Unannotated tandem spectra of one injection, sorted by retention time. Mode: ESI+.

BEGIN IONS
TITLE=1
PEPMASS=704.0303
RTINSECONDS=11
218.990 2
234.960 3
276.988 3
292.959 2
344.876 2
355.974 2
364.113 2
422.906 2
427.108 2
460.881 2
469.908 3
492.852 2
497.513 2
518.019 2
518.875 2
519.995 2
531.061 2
536.862 3
555.531 2
567.228 2
587.255 2
589.278 2
594.402 2
597.518 2
602.029 4
608.775 2
620.474 2
629.770 2
636.469 2
644.010 100
645.015 17
646.017 5
657.110 3
664.397 2
690.000 3
696.005 3
END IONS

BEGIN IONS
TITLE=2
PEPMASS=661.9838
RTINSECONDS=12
112.889 5
114.891 15
122.924 26
174.939 5
214.057 6
226.953 4
234.892 5
236.908 5
242.925 20
246.003 4
248.872 10
250.870 10
252.884 5
258.897 14
274.889 4
288.923 17
294.865 5
304.900 11
306.899 5
320.872 9
322.874 5
332.833 4
362.930 4
394.877 6
397.977 8
412.846 5
430.831 5
444.795 6
446.889 7
452.836 14
462.862 6
492.868 5
503.856 4
532.916 5
566.842 5
659.983 100
END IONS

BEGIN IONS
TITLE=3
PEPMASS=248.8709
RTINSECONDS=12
76.070 7
80.939 5
112.894 100
114.888 42
120.003 4
122.924 20
124.922 5
135.965 5
136.047 84
137.022 6
137.071 4
142.952 11
152.020 7
154.068 5
180.903 9
191.041 9
191.075 5
193.033 6
END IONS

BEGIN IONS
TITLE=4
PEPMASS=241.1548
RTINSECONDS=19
84.057 1
84.075 1
114.057 1
120.008 1
127.059 1
128.101 1
134.022 1
134.953 1
152.067 1
156.061 1
165.059 1
166.067 1
167.089 1
168.093 1
169.033 1
178.063 1
179.007 1
179.075 1
180.091 3
195.076 1
195.124 1
196.049 1
196.083 10
197.091 1
198.114 1
198.984 1
205.997 1
211.911 1
212.951 1
213.163 1
222.098 2
223.072 1
233.945 1
241.154 100
END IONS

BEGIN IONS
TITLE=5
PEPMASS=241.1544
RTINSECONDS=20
88.036 1
96.048 1
127.063 1
128.104 2
136.929 1
141.960 1
152.004 1
152.053 1
152.088 1
154.069 1
155.069 1
164.028 1
165.064 2
166.058 1
168.087 3
169.089 1
179.074 1
182.074 1
183.075 1
188.087 1
193.159 1
193.929 2
196.089 6
197.051 1
211.938 1
222.098 3
223.098 1
241.154 100
END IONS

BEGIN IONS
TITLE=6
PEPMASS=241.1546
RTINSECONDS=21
136.073 2
142.930 2
145.094 2
145.962 2
168.101 3
170.023 2
170.096 3
182.075 4
193.929 2
194.081 3
196.096 3
197.098 2
211.929 3
216.027 2
224.986 2
229.069 2
241.155 100
END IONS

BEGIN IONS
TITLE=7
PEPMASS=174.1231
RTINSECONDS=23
84.958 6
109.061 8
111.005 6
128.070 11
129.019 15
136.928 13
154.940 13
156.066 19
157.019 7
167.950 5
169.038 6
174.123 100
END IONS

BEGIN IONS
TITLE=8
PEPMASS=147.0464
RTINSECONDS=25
86.056 96
87.040 26
87.069 9
90.036 7
100.994 8
119.013 48
123.029 10
127.059 17
128.074 10
129.013 10
129.036 6
129.075 7
147.045 100
END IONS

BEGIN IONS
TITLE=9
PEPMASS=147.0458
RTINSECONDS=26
86.057 100
87.022 6
87.040 48
87.058 10
101.003 7
104.066 5
105.031 4
119.014 36
128.057 6
128.073 6
129.017 5
130.086 5
147.045 93
END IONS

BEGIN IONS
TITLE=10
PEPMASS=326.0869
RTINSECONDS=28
113.021 6
116.006 4
121.017 3
122.057 3
141.018 4
142.943 3
146.078 3
150.053 100
151.055 10
153.058 5
173.093 4
175.073 4
182.082 3
192.066 5
229.028 3
231.016 4
237.085 3
250.918 4
266.951 3
270.945 3
285.983 3
296.892 2
297.903 2
326.090 77
END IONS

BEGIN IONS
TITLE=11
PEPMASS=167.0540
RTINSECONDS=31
84.954 5
87.011 6
107.048 6
124.046 9
125.981 9
142.962 5
143.992 5
148.036 40
149.043 4
149.069 4
162.005 14
167.055 100
END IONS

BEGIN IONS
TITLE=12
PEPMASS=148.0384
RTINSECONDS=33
81.029 4
87.021 4
87.041 4
128.995 4
129.018 12
130.004 4
148.037 100
END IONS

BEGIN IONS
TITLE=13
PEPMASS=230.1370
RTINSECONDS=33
121.025 5
150.053 100
151.058 25
163.122 5
168.099 5
171.062 10
217.012 5
230.134 27
END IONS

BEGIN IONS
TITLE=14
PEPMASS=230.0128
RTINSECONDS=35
84.075 4
108.039 3
116.998 5
150.052 94
151.056 15
169.048 6
170.908 8
179.020 4
184.085 3
184.994 3
230.010 100
END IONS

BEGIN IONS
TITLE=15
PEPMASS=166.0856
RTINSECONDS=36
103.050 2
105.037 1
107.047 2
120.003 1
120.078 100
121.082 2
131.044 2
134.006 1
148.081 2
149.059 2
166.085 33
END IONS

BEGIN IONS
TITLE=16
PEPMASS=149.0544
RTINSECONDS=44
105.030 100
107.947 62
130.006 40
130.964 47
END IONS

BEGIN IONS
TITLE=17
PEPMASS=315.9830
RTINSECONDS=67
105.028 6
149.058 100
150.063 19
195.002 11
210.968 4
239.254 5
258.974 5
263.082 5
274.894 4
292.957 3
294.965 6
298.879 4
END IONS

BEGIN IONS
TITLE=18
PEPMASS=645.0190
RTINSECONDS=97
235.103 25
283.067 34
442.964 30
462.748 34
484.001 58
494.434 33
500.862 49
504.872 28
518.940 36
539.763 30
548.735 27
630.934 28
641.484 25
641.551 40
645.010 100
END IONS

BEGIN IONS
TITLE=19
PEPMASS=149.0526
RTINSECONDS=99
105.026 83
105.042 100
107.946 62
END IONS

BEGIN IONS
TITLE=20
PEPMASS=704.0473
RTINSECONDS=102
365.127 12
370.015 7
444.762 4
468.740 4
480.926 4
500.906 4
502.969 7
611.696 4
612.750 4
622.025 4
640.718 5
640.994 5
644.005 100
644.584 4
645.019 23
646.031 4
679.998 8
END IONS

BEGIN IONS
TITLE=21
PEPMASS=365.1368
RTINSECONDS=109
187.144 51
204.997 100
232.933 83
251.899 46
318.877 69
319.995 54
320.918 94
323.021 49
323.881 86
361.976 51
END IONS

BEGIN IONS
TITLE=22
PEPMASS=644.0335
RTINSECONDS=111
158.058 64
337.106 38
338.884 52
382.739 57
391.150 45
412.765 57
426.809 50
436.761 38
445.173 62
450.824 57
497.049 69
500.911 52
517.349 45
523.813 38
525.126 95
538.824 45
541.898 38
562.986 45
602.025 100
641.489 40
END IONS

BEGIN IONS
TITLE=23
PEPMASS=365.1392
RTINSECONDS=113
107.065 8
243.099 5
304.016 5
304.949 11
306.934 7
314.918 8
335.871 5
362.969 7
363.164 5
365.141 100
END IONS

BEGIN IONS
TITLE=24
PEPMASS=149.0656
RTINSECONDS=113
88.012 43
105.032 100
132.003 62
134.042 35
136.130 27
END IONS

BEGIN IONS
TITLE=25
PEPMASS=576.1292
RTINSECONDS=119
105.031 2
174.022 8
180.057 5
180.171 3
192.032 14
210.042 4
236.024 15
254.033 17
257.022 2
269.063 3
272.049 5
327.100 3
327.134 2
328.094 3
338.047 2
345.113 4
352.981 2
353.951 2
358.053 2
371.090 8
371.138 2
372.099 3
375.985 3
377.076 2
383.066 3
397.073 35
397.119 2
398.077 11
414.087 2
415.083 100
416.083 17
417.080 5
434.100 5
435.019 3
475.054 2
550.164 2
END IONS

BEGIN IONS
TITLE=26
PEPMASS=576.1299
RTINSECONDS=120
175.026 2
176.030 2
180.068 7
181.069 2
192.032 6
193.006 2
193.034 2
210.037 6
218.005 2
228.061 4
236.023 15
237.018 3
253.039 3
254.034 32
272.045 2
272.080 3
300.042 2
327.101 3
345.118 3
353.048 2
353.080 4
371.090 6
376.069 3
396.081 2
397.074 25
398.072 17
399.055 2
401.070 3
406.084 4
415.082 100
416.080 18
416.502 3
417.086 3
418.021 3
418.097 3
440.006 3
END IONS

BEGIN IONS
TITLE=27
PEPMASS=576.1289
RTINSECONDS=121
135.006 5
174.019 11
180.061 6
192.031 15
193.041 5
202.047 5
210.035 7
218.012 8
236.022 11
254.033 19
273.045 4
280.014 6
322.005 4
327.106 17
337.953 4
337.980 5
345.131 4
347.121 4
352.094 4
358.055 5
366.100 4
371.091 8
376.072 4
397.065 38
398.073 21
407.228 4
415.081 100
416.091 14
417.088 10
419.018 5
439.120 4
489.018 5
509.276 4
512.037 4
519.588 5
550.965 6
END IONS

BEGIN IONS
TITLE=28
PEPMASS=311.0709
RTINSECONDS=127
120.079 7
124.020 13
130.047 22
148.041 8
149.002 4
149.044 6
162.020 27
164.040 16
174.051 7
178.025 7
180.011 100
181.009 12
182.008 6
206.026 59
207.031 20
223.028 7
247.177 8
252.031 8
257.076 6
267.052 12
268.944 8
269.006 5
269.057 22
270.062 11
270.092 5
273.055 6
286.915 7
293.053 9
305.987 5
309.181 5
311.071 4
END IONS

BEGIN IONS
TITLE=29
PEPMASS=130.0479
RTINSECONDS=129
83.058 4
84.040 41
119.008 2
130.048 100
END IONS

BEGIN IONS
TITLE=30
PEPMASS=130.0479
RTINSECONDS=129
83.056 3
84.040 54
85.042 4
101.069 1
102.061 2
118.923 1
130.047 100
END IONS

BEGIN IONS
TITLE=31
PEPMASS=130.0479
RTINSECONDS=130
84.013 2
84.039 44
97.012 3
101.070 2
102.053 4
111.076 3
123.044 3
130.048 100
END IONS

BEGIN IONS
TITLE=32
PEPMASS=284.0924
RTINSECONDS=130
91.050 82
101.067 7
102.053 5
123.049 11
130.047 12
147.075 19
151.044 8
152.029 7
166.050 8
178.035 7
188.041 4
202.072 4
202.792 4
203.027 9
203.050 7
206.050 12
218.047 5
221.048 11
223.076 7
225.070 100
236.063 4
242.079 6
247.118 5
259.074 25
260.076 13
261.056 4
262.077 12
269.866 5
270.071 12
275.070 6
277.087 67
278.087 15
284.092 48
END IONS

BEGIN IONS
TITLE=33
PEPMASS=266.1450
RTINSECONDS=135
85.024 34
91.048 25
107.042 32
129.064 26
130.048 61
147.075 34
151.045 18
163.008 12
169.057 20
207.063 100
208.080 27
209.074 15
219.108 19
247.085 15
247.211 15
248.034 13
248.093 37
249.096 11
262.986 23
END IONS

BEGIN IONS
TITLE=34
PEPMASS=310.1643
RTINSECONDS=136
85.025 17
88.036 9
111.068 8
147.965 9
147.982 13
149.063 21
181.019 16
187.109 9
192.038 10
199.025 21
199.100 22
202.011 6
217.043 11
219.055 7
231.011 10
243.132 7
244.980 35
249.002 8
260.097 12
262.921 8
262.992 45
263.982 9
264.977 8
281.001 100
281.980 7
282.014 10
283.000 8
286.004 14
288.926 14
289.017 8
299.016 40
300.147 12
301.013 7
304.009 30
305.098 9
308.146 10
END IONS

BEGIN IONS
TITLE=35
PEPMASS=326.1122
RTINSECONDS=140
123.049 11
151.043 6
152.031 6
152.073 5
169.056 6
180.000 7
182.053 10
183.094 7
183.114 5
198.066 6
240.015 8
266.096 5
280.105 4
282.065 4
283.073 6
284.928 8
288.110 7
299.077 5
305.176 8
315.880 6
317.096 5
326.116 100
END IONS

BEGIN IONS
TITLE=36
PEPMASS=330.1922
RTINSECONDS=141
86.094 8
98.980 4
123.076 4
130.062 6
144.127 7
148.002 4
149.058 42
150.063 7
151.076 16
152.066 4
154.088 15
180.067 6
211.107 4
215.108 9
219.869 4
223.093 7
226.939 7
250.920 6
253.106 4
272.071 4
273.065 6
304.934 5
306.873 5
308.056 5
312.184 4
327.118 4
330.190 100
END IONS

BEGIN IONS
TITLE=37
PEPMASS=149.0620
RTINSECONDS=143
98.998 100
144.956 44
END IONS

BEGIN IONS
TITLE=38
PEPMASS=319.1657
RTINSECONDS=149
123.109 6
125.130 9
130.061 19
144.100 8
149.038 8
151.059 5
176.067 5
212.054 5
217.952 11
257.005 7
259.036 7
260.012 10
260.093 27
266.026 12
296.041 6
297.065 7
299.085 5
299.163 8
319.169 100
END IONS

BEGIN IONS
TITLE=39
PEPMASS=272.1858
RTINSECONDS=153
85.024 5
125.977 3
156.008 3
158.997 3
169.048 4
180.037 4
210.966 3
212.965 3
213.112 31
214.111 3
227.099 4
252.870 5
272.188 100
END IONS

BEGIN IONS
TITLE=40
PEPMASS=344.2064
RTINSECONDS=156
105.030 15
119.081 8
136.079 6
137.002 9
147.074 8
148.082 6
151.096 6
151.111 13
156.083 16
159.961 9
163.075 19
165.101 8
196.088 5
203.040 5
203.110 7
239.130 14
249.119 13
267.124 12
275.079 6
281.101 8
297.009 9
299.057 9
299.882 7
303.081 15
304.003 7
320.103 8
328.136 7
342.246 7
344.210 100
END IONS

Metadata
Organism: Homo sapiens
Instrument: maXis
Study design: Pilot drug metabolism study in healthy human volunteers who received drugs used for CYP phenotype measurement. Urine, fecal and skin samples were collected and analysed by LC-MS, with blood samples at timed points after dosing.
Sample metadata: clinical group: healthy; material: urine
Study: DrugMetabolism
